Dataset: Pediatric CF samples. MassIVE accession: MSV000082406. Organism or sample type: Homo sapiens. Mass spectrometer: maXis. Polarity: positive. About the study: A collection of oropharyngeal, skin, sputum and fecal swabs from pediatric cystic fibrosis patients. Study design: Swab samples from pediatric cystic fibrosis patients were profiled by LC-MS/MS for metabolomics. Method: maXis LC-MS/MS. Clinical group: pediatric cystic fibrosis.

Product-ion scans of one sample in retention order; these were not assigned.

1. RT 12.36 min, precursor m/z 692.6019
* 185.1341 | 66
* 202.1387 | 75
* 216.9145 | 60
* 240.1311 | 56
* 255.2303 | 999
* 256.2323 | 260
* 302.1960 | 61
* 309.2766 | 370
* 310.2834 | 104
* 311.2922 | 402
* 383.2124 | 62
* 667.7712 | 61
* 689.1443 | 56
* 689.5321 | 129

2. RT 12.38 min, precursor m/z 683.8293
* 115.0707 | 400
* 117.0858 | 802
* 157.1201 | 405
* 175.1300 | 788
* 186.1199 | 518
* 233.1719 | 747
* 338.1031 | 367
* 365.1368 | 948
* 366.1368 | 999
* 389.2484 | 396
* 447.2910 | 480
* 505.3300 | 561
* 563.3732 | 344
* 679.4584 | 507

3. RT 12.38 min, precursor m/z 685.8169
* 117.0858 | 662
* 157.1177 | 330
* 175.1295 | 737
* 197.1097 | 336
* 233.1738 | 737
* 244.1661 | 366
* 291.2116 | 497
* 389.2502 | 368
* 409.2622 | 359
* 447.2894 | 736
* 505.3345 | 999
* 563.3748 | 426
* 621.4267 | 690
* 679.4558 | 475

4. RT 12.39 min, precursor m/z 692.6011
* 89.0540 | 63
* 95.0455 | 45
* 117.0863 | 60
* 211.1971 | 48
* 255.2288 | 999
* 256.2314 | 292
* 309.2738 | 383
* 310.2852 | 81
* 311.2935 | 364
* 312.2953 | 159
* 337.1026 | 56
* 551.0430 | 45
* 690.5595 | 53
* 690.6016 | 66

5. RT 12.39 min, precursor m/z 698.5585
* 145.0931 | 225
* 181.0478 | 340
* 255.2238 | 205
* 283.2701 | 202
* 309.2763 | 738
* 310.2834 | 357
* 311.2850 | 560
* 312.2894 | 211
* 385.2343 | 182
* 561.5072 | 219
* 695.5942 | 439
* 695.6393 | 352
* 696.6299 | 264
* 698.5511 | 999

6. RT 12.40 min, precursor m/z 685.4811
* 117.0863 | 708
* 157.1185 | 370
* 175.1301 | 800
* 215.1422 | 329
* 233.1701 | 699
* 273.1878 | 484
* 291.2123 | 357
* 389.2512 | 498
* 447.2878 | 999
* 467.3026 | 324
* 505.3326 | 614
* 563.3717 | 596
* 621.4191 | 741
* 679.4526 | 775

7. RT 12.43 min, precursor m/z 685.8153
* 117.0877 | 732
* 175.1286 | 999
* 186.1189 | 642
* 215.1424 | 332
* 233.1708 | 939
* 380.2407 | 377
* 389.2474 | 515
* 438.2855 | 415
* 447.2898 | 890
* 467.3021 | 348
* 505.3406 | 631
* 563.3740 | 879
* 621.4131 | 661
* 679.4589 | 908

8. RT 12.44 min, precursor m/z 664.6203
* 226.9437 | 118
* 283.2588 | 125
* 309.2754 | 822
* 310.2743 | 89
* 311.2896 | 999
* 312.2997 | 185
* 321.1964 | 58
* 342.2153 | 47
* 496.3376 | 46
* 551.3240 | 47
* 564.3669 | 47
* 641.9388 | 50
* 662.5900 | 62
* 664.6183 | 411

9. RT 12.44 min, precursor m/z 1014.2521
* 115.0742 | 235
* 117.0861 | 488
* 157.1189 | 593
* 175.1286 | 999
* 233.1719 | 262
* 244.1593 | 363
* 273.1842 | 310
* 291.2131 | 374
* 302.2041 | 290
* 349.2585 | 299
* 425.3090 | 258
* 444.8321 | 363
* 911.6223 | 277
* 1014.2582 | 540

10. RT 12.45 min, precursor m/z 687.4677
* 117.0873 | 348
* 175.1291 | 529
* 186.1220 | 487
* 215.1439 | 263
* 233.1711 | 563
* 389.2507 | 670
* 409.2667 | 420
* 438.2830 | 321
* 447.2893 | 559
* 505.3282 | 480
* 563.3706 | 356
* 621.4150 | 422
* 679.4565 | 358
* 687.4635 | 999

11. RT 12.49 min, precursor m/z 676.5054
* 115.0707 | 30
* 157.1188 | 30
* 226.9490 | 35
* 291.2170 | 23
* 337.1016 | 516
* 338.1029 | 58
* 365.1337 | 999
* 366.1380 | 125

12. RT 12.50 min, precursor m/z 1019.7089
* 117.0860 | 201
* 206.1376 | 176
* 215.1409 | 260
* 233.1682 | 194
* 244.1624 | 193
* 273.1864 | 176
* 302.2046 | 190
* 621.4229 | 179
* 853.5895 | 226
* 1016.2356 | 428
* 1016.7310 | 999
* 1017.2261 | 733
* 1017.7338 | 284
* 1019.7148 | 994

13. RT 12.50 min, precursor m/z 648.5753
* 255.2297 | 160
* 256.2298 | 32
* 337.1021 | 999
* 338.1040 | 109

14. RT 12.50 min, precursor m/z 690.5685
* 151.1478 | 80
* 255.2296 | 408
* 256.2340 | 107
* 309.2758 | 182
* 311.2904 | 207
* 333.1939 | 70
* 403.2534 | 68
* 686.7950 | 445
* 686.8567 | 66
* 687.1320 | 812
* 687.4625 | 999
* 687.8011 | 250
* 688.1367 | 331
* 690.5598 | 220

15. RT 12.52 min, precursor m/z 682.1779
* 117.0876 | 127
* 175.1292 | 194
* 233.1713 | 151
* 337.1022 | 514
* 338.1085 | 150
* 365.1340 | 999
* 366.1373 | 309
* 447.2929 | 137
* 505.3339 | 135
* 607.3895 | 158
* 621.4174 | 150
* 663.4543 | 365
* 664.4548 | 199
* 679.4572 | 120

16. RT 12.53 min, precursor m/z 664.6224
* 283.2641 | 155
* 309.2758 | 999
* 310.2830 | 226
* 311.2924 | 936
* 312.2948 | 280
* 365.1316 | 79
* 439.1973 | 117
* 495.2624 | 570
* 496.2667 | 234
* 551.3238 | 599
* 552.3534 | 118
* 607.3857 | 98
* 608.3930 | 124
* 664.6210 | 288

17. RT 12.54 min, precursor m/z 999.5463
* 337.1028 | 999
* 338.1073 | 187
* 339.1111 | 27
* 685.4366 | 101
* 686.4428 | 41

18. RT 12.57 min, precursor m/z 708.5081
* 365.1342 | 999
* 366.1404 | 205
* 495.2620 | 199
* 496.2705 | 100
* 551.3254 | 420
* 552.3320 | 72
* 607.3880 | 443
* 608.3894 | 98
* 609.4058 | 49
* 663.4550 | 372
* 664.4557 | 194
* 686.7914 | 58
* 687.1317 | 73
* 687.4633 | 50

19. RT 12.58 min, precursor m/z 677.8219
* 175.1279 | 32
* 337.1019 | 260
* 338.1073 | 23
* 365.1341 | 473
* 366.1365 | 108
* 495.2657 | 20
* 551.3253 | 161
* 552.3312 | 39
* 607.3887 | 411
* 608.3931 | 141
* 663.4515 | 999
* 664.4568 | 286

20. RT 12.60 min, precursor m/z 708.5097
* 213.1281 | 51
* 365.1358 | 999
* 366.1358 | 159
* 495.2670 | 410
* 496.2699 | 174
* 551.3279 | 842
* 552.3301 | 301
* 607.3903 | 797
* 608.3911 | 253
* 609.3909 | 89
* 663.4529 | 659
* 664.4532 | 296
* 665.4595 | 57
* 687.4684 | 83

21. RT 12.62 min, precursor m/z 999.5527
* 337.1027 | 999
* 338.1042 | 175
* 339.1087 | 29
* 685.4347 | 100
* 686.4363 | 50

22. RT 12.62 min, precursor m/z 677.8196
* 175.1304 | 24
* 233.1726 | 20
* 337.1041 | 175
* 338.1093 | 28
* 365.1343 | 372
* 366.1391 | 87
* 495.2666 | 33
* 551.3278 | 176
* 552.3292 | 39
* 607.3903 | 450
* 608.3971 | 105
* 663.4528 | 999
* 664.4553 | 281

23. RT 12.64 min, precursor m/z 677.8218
* 175.1276 | 35
* 233.1683 | 24
* 337.1003 | 223
* 338.1035 | 57
* 365.1331 | 577
* 366.1353 | 83
* 495.2654 | 29
* 551.3251 | 177
* 552.3320 | 32
* 607.3888 | 427
* 608.3955 | 136
* 663.4508 | 999
* 664.4554 | 221

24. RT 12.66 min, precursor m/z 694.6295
* 115.0715 | 113
* 255.2287 | 350
* 256.2390 | 160
* 296.2481 | 100
* 309.2740 | 985
* 310.2810 | 283
* 311.2914 | 999
* 312.2936 | 284
* 365.1347 | 118
* 411.2501 | 135
* 627.4393 | 142
* 692.5735 | 236
* 692.6119 | 126
* 694.6273 | 304

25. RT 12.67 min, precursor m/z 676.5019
* 117.0895 | 24
* 175.1287 | 34
* 226.9483 | 47
* 233.1715 | 32
* 337.1017 | 353
* 338.1048 | 43
* 365.1328 | 999
* 366.1364 | 153
* 447.2971 | 30
* 505.3304 | 35
* 551.3271 | 129
* 607.3890 | 258
* 663.4509 | 485
* 664.4561 | 29

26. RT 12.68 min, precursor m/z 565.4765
* 90.9986 | 75
* 101.0698 | 59
* 133.0842 | 60
* 135.0001 | 53
* 159.9643 | 69
* 226.9501 | 236
* 250.0681 | 55
* 251.1299 | 58
* 283.2586 | 56
* 299.0574 | 58
* 329.2845 | 80
* 365.1299 | 154
* 563.3739 | 118
* 565.4824 | 999

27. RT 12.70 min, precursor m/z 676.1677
* 215.1605 | 20
* 226.9462 | 45
* 337.1032 | 494
* 338.1052 | 46
* 365.1340 | 999
* 366.1346 | 81
* 551.3209 | 28
* 607.3882 | 96
* 663.4534 | 138
* 673.5254 | 32

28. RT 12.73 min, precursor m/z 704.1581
* 117.0853 | 48
* 157.1183 | 40
* 175.1303 | 71
* 183.0979 | 49
* 226.9453 | 51
* 283.2591 | 68
* 362.9186 | 43
* 365.1345 | 999
* 366.1362 | 142
* 501.2958 | 39
* 503.3057 | 40
* 607.3954 | 35
* 663.4548 | 43
* 701.4773 | 37

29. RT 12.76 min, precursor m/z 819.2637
* 117.0844 | 243
* 157.1212 | 289
* 175.1290 | 499
* 233.1732 | 582
* 282.6925 | 174
* 305.8689 | 202
* 505.3269 | 195
* 636.5877 | 165
* 637.5939 | 173
* 654.5978 | 999
* 655.6029 | 323
* 815.6818 | 200
* 816.6343 | 193
* 817.6942 | 373

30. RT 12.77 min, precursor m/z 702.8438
* 117.0855 | 109
* 175.1254 | 98
* 226.9506 | 126
* 233.1764 | 169
* 269.2462 | 119
* 283.2617 | 112
* 309.2260 | 99
* 365.1334 | 999
* 389.2446 | 128
* 395.3833 | 100
* 447.2863 | 139
* 563.3785 | 119
* 677.4550 | 101
* 686.8096 | 92

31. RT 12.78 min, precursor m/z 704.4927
* 108.0809 | 57
* 117.0855 | 50
* 157.1209 | 53
* 175.1289 | 69
* 233.1745 | 74
* 283.2592 | 148
* 362.9243 | 47
* 365.1334 | 999
* 366.1380 | 154
* 503.3122 | 55
* 619.3983 | 81
* 622.4272 | 54
* 663.4555 | 91
* 679.4688 | 52

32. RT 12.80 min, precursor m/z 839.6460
* 233.1691 | 213
* 273.1793 | 198
* 284.8683 | 184
* 379.9592 | 197
* 420.3048 | 192
* 439.9716 | 205
* 447.2882 | 289
* 545.3672 | 195
* 679.4473 | 246
* 835.6867 | 227
* 836.6774 | 248
* 837.6252 | 322
* 837.6815 | 268
* 839.6362 | 999

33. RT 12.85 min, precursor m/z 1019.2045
* 117.0888 | 409
* 215.1398 | 308
* 264.1797 | 252
* 291.2148 | 308
* 302.2040 | 299
* 302.7180 | 272
* 331.2244 | 279
* 505.3403 | 263
* 679.4747 | 317
* 1016.2346 | 799
* 1016.7372 | 999
* 1017.2250 | 812
* 1017.3042 | 248
* 1019.2176 | 714

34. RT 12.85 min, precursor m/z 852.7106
* 158.9635 | 115
* 195.1464 | 107
* 201.1652 | 129
* 229.1841 | 99
* 233.0192 | 130
* 269.2402 | 122
* 283.2603 | 999
* 284.2661 | 189
* 323.3025 | 107
* 565.4291 | 179
* 808.0377 | 119
* 849.6893 | 149
* 850.6866 | 168
* 852.7105 | 307

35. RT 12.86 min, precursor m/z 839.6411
* 117.0850 | 287
* 117.1015 | 234
* 133.0832 | 407
* 147.1110 | 291
* 189.1601 | 219
* 233.1770 | 418
* 291.2104 | 253
* 400.9517 | 221
* 430.9211 | 270
* 490.4077 | 263
* 680.6099 | 270
* 770.5862 | 232
* 836.6160 | 278
* 839.6430 | 999

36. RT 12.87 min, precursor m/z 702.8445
* 115.0706 | 356
* 117.0855 | 203
* 157.1187 | 386
* 175.1305 | 359
* 186.1210 | 175
* 233.1711 | 579
* 331.2251 | 174
* 362.9239 | 166
* 365.1349 | 999
* 389.2526 | 203
* 505.3384 | 172
* 563.3822 | 263
* 621.4196 | 191
* 679.4531 | 250

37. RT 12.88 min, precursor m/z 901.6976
* 165.0630 | 120
* 283.2580 | 389
* 284.2628 | 205
* 285.2672 | 109
* 445.2767 | 121
* 559.4481 | 105
* 615.4791 | 169
* 838.6512 | 141
* 897.6699 | 178
* 897.7357 | 157
* 898.7872 | 113
* 899.6058 | 131
* 899.7270 | 237
* 901.6924 | 999

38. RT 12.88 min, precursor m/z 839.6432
* 99.0722 | 188
* 226.9574 | 225
* 233.1622 | 281
* 291.2106 | 186
* 430.9151 | 153
* 467.8185 | 273
* 496.3335 | 181
* 525.3431 | 223
* 621.4139 | 183
* 641.4507 | 152
* 679.4597 | 153
* 795.5439 | 151
* 837.6573 | 222
* 839.6412 | 999

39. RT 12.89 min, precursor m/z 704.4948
* 117.0861 | 166
* 175.1275 | 147
* 226.9494 | 66
* 233.1700 | 67
* 365.1332 | 999
* 366.1375 | 161
* 389.2469 | 72
* 447.2950 | 52
* 467.3056 | 61
* 505.3413 | 86
* 506.3462 | 48
* 525.3500 | 61
* 621.4167 | 51
* 679.4684 | 59

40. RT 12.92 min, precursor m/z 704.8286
* 115.0717 | 70
* 117.0861 | 190
* 157.1211 | 81
* 175.1293 | 176
* 233.1728 | 175
* 283.2627 | 67
* 365.1333 | 999
* 366.1341 | 142
* 389.2487 | 74
* 447.2921 | 72
* 505.3359 | 140
* 563.3788 | 70
* 621.4141 | 104
* 679.4671 | 91

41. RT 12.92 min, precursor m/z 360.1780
* 90.9708 | 51
* 105.0297 | 999
* 105.0940 | 44
* 106.0326 | 198
* 163.0716 | 454
* 164.0739 | 57
* 313.2977 | 25

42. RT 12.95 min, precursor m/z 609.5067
* 95.0879 | 68
* 133.0815 | 65
* 145.0956 | 69
* 158.9604 | 153
* 226.9547 | 73
* 255.2289 | 68
* 283.2597 | 130
* 291.2942 | 91
* 311.3034 | 70
* 325.2119 | 68
* 337.1055 | 315
* 365.1323 | 65
* 607.4937 | 109
* 609.5032 | 999

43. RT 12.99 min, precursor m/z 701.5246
* 115.0716 | 225
* 117.0866 | 670
* 157.1180 | 292
* 175.1298 | 630
* 233.1691 | 999
* 244.1614 | 247
* 313.1977 | 225
* 389.2481 | 320
* 409.2589 | 199
* 447.2916 | 312
* 467.3069 | 325
* 563.3750 | 338
* 679.4591 | 215
* 698.5583 | 213

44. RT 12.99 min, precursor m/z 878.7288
* 175.1295 | 157
* 233.1749 | 155
* 234.1708 | 119
* 244.1674 | 151
* 249.1399 | 121
* 309.2784 | 999
* 310.2790 | 113
* 525.3491 | 119
* 679.4907 | 141
* 853.5828 | 135
* 875.6995 | 159
* 876.6423 | 193
* 876.7006 | 206
* 878.7371 | 382

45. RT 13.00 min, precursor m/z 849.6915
* 99.0758 | 93
* 133.0805 | 96
* 283.2618 | 999
* 284.2680 | 99
* 311.2837 | 91
* 316.8723 | 84
* 327.2836 | 105
* 369.2773 | 102
* 529.3506 | 122
* 563.4113 | 98
* 807.9904 | 112
* 846.6819 | 88
* 847.6777 | 238
* 849.6906 | 614

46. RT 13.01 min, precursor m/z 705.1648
* 115.0705 | 71
* 117.0867 | 117
* 157.1178 | 67
* 175.1295 | 95
* 233.1710 | 185
* 365.1348 | 999
* 366.1400 | 205
* 380.2387 | 79
* 389.2517 | 106
* 447.2920 | 146
* 505.3324 | 107
* 563.3779 | 100
* 621.4195 | 103
* 679.4564 | 94

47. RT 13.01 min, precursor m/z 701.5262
* 115.0690 | 364
* 117.0866 | 999
* 175.1299 | 779
* 226.9505 | 411
* 233.1697 | 668
* 244.1600 | 323
* 291.2178 | 332
* 389.2511 | 352
* 447.2898 | 974
* 505.3317 | 593
* 563.3726 | 392
* 564.3789 | 400
* 679.4576 | 575
* 699.5525 | 404

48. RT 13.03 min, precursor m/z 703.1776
* 117.0871 | 552
* 157.1197 | 444
* 175.1300 | 928
* 186.1209 | 310
* 215.1421 | 303
* 233.1712 | 573
* 291.2134 | 328
* 365.1341 | 999
* 389.2494 | 336
* 447.2897 | 406
* 505.3357 | 311
* 563.3784 | 290
* 621.4144 | 461
* 679.4608 | 488

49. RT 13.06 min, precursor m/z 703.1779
* 117.0864 | 306
* 157.1182 | 306
* 175.1292 | 365
* 186.1234 | 243
* 233.1714 | 405
* 291.2125 | 220
* 365.1344 | 999
* 389.2509 | 287
* 447.2899 | 389
* 467.3070 | 331
* 505.3344 | 378
* 563.3729 | 261
* 621.4135 | 296
* 679.4597 | 346

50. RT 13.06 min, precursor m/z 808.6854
* 95.0791 | 40
* 115.0709 | 57
* 131.0649 | 39
* 161.1298 | 41
* 207.1368 | 64
* 283.2611 | 999
* 284.2637 | 140
* 395.3647 | 46
* 550.4233 | 43
* 679.4590 | 48
* 805.6951 | 50
* 806.5692 | 60
* 806.6644 | 87
* 808.6871 | 179

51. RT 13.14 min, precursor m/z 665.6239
* 90.9723 | 114
* 158.9625 | 112
* 226.9476 | 311
* 283.2622 | 339
* 309.2760 | 914
* 310.2784 | 198
* 311.2912 | 999
* 312.2940 | 176
* 325.1985 | 159
* 337.0993 | 174
* 365.1343 | 249
* 366.1338 | 104
* 663.4917 | 135
* 665.6266 | 261

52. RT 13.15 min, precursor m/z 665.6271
* 115.0726 | 86
* 226.9506 | 186
* 283.2612 | 208
* 309.2777 | 999
* 310.2805 | 278
* 311.2928 | 839
* 312.2938 | 112
* 337.1001 | 95
* 353.0708 | 87
* 365.1350 | 181
* 390.9195 | 67
* 505.3371 | 75
* 554.3737 | 119
* 665.6212 | 177

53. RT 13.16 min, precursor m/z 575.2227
* 106.0606 | 75
* 134.9988 | 82
* 152.1144 | 82
* 172.0717 | 68
* 201.1027 | 85
* 261.1061 | 549
* 262.1141 | 93
* 294.9415 | 82
* 337.0991 | 999
* 338.1048 | 452
* 339.1105 | 80
* 365.1347 | 969
* 366.1462 | 277
* 555.4062 | 77

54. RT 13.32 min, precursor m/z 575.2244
* 225.1081 | 47
* 226.9424 | 67
* 235.1122 | 43
* 237.1069 | 50
* 261.1044 | 471
* 262.1104 | 183
* 263.1267 | 53
* 263.1585 | 55
* 296.1345 | 51
* 337.1020 | 999
* 338.1078 | 239
* 365.1311 | 893
* 366.1425 | 257
* 367.1504 | 46

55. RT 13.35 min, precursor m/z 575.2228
* 149.0550 | 32
* 220.9355 | 29
* 226.9513 | 50
* 233.0793 | 79
* 243.0975 | 53
* 261.1086 | 289
* 262.1149 | 51
* 291.0433 | 35
* 337.1016 | 999
* 338.1042 | 189
* 339.1056 | 35
* 365.1327 | 631
* 366.1381 | 125
* 520.7394 | 33

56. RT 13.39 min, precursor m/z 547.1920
* 178.9945 | 49
* 214.9128 | 48
* 230.0884 | 30
* 233.0729 | 114
* 243.9223 | 30
* 300.9200 | 27
* 337.1027 | 999
* 337.1936 | 34
* 338.1045 | 232
* 360.8441 | 27
* 376.8840 | 27
* 401.1014 | 29
* 409.8288 | 30
* 457.7194 | 33

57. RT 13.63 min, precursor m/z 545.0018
* 149.0547 | 94
* 215.0200 | 169
* 233.0774 | 80
* 267.0558 | 94
* 272.8877 | 71
* 285.0639 | 76
* 337.1024 | 999
* 338.0986 | 76
* 338.1178 | 103
* 399.0730 | 294
* 400.0758 | 76
* 417.0837 | 84
* 418.0926 | 62
* 447.2645 | 68

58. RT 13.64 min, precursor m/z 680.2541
* 337.1024 | 519
* 338.1030 | 132
* 365.1341 | 999
* 366.1383 | 207

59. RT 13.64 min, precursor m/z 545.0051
* 174.8982 | 43
* 178.9981 | 43
* 249.0336 | 43
* 265.0181 | 47
* 268.0679 | 45
* 292.8673 | 42
* 332.8201 | 44
* 337.1021 | 999
* 338.1104 | 122
* 399.0728 | 97
* 417.0840 | 120
* 448.7273 | 43
* 476.2047 | 47
* 498.4902 | 43

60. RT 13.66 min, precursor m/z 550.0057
* 115.9556 | 164
* 151.9749 | 59
* 155.9808 | 52
* 230.8641 | 48
* 233.0736 | 125
* 317.9511 | 68
* 337.1025 | 999
* 338.1056 | 280
* 339.1069 | 97
* 348.8120 | 70
* 395.7334 | 66
* 400.8724 | 56
* 422.7165 | 52
* 453.9411 | 66

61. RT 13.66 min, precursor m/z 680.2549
* 337.1026 | 448
* 338.1108 | 63
* 365.1328 | 999
* 366.1368 | 189

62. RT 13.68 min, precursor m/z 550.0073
* 95.0069 | 50
* 151.9796 | 64
* 227.9688 | 37
* 233.0759 | 58
* 337.1017 | 999
* 338.1051 | 270
* 365.1358 | 30
* 383.0930 | 43
* 462.9724 | 30
* 477.7614 | 31
* 488.7688 | 29
* 498.7032 | 34
* 526.9888 | 42
* 544.7177 | 37

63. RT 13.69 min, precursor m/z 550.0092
* 133.9665 | 172
* 134.9615 | 73
* 149.0526 | 162
* 233.0749 | 209
* 310.1487 | 80
* 337.0998 | 999
* 338.1014 | 310
* 339.1346 | 84
* 371.0604 | 67
* 394.8895 | 81
* 415.1294 | 64
* 440.7670 | 60
* 460.7089 | 70
* 521.7919 | 67

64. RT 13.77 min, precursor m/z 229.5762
* 105.0286 | 999
* 106.0289 | 83
* 113.9593 | 106
* 115.9629 | 76
* 131.0836 | 93
* 149.0549 | 118
* 149.1069 | 77
* 150.0579 | 125
* 154.9787 | 77
* 183.9739 | 89
* 197.0094 | 115
* 202.8601 | 79
* 215.0198 | 199
* 220.0147 | 88

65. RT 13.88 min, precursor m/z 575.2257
* 105.0319 | 67
* 210.9843 | 66
* 261.1067 | 293
* 337.1031 | 999
* 338.1104 | 118
* 356.1047 | 64
* 365.1343 | 823
* 366.1390 | 248
* 367.1360 | 102
* 399.0845 | 126
* 413.7827 | 65
* 418.0962 | 73
* 474.7741 | 74
* 476.1105 | 64

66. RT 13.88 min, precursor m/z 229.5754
* 79.0642 | 76
* 98.0007 | 81
* 105.0286 | 999
* 106.0334 | 76
* 108.9510 | 67
* 134.9570 | 72
* 137.0462 | 69
* 149.0563 | 614
* 150.0580 | 117
* 151.0267 | 66
* 160.9881 | 104
* 178.9986 | 107
* 203.9350 | 86
* 215.0201 | 216

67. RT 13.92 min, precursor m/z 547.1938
* 105.0253 | 23
* 115.9551 | 44
* 151.9783 | 25
* 155.0143 | 25
* 233.0777 | 137
* 234.0777 | 38
* 325.9114 | 28
* 337.1013 | 999
* 338.1048 | 266
* 339.1154 | 70
* 378.7116 | 25
* 411.3112 | 34
* 450.7150 | 30
* 464.2647 | 41
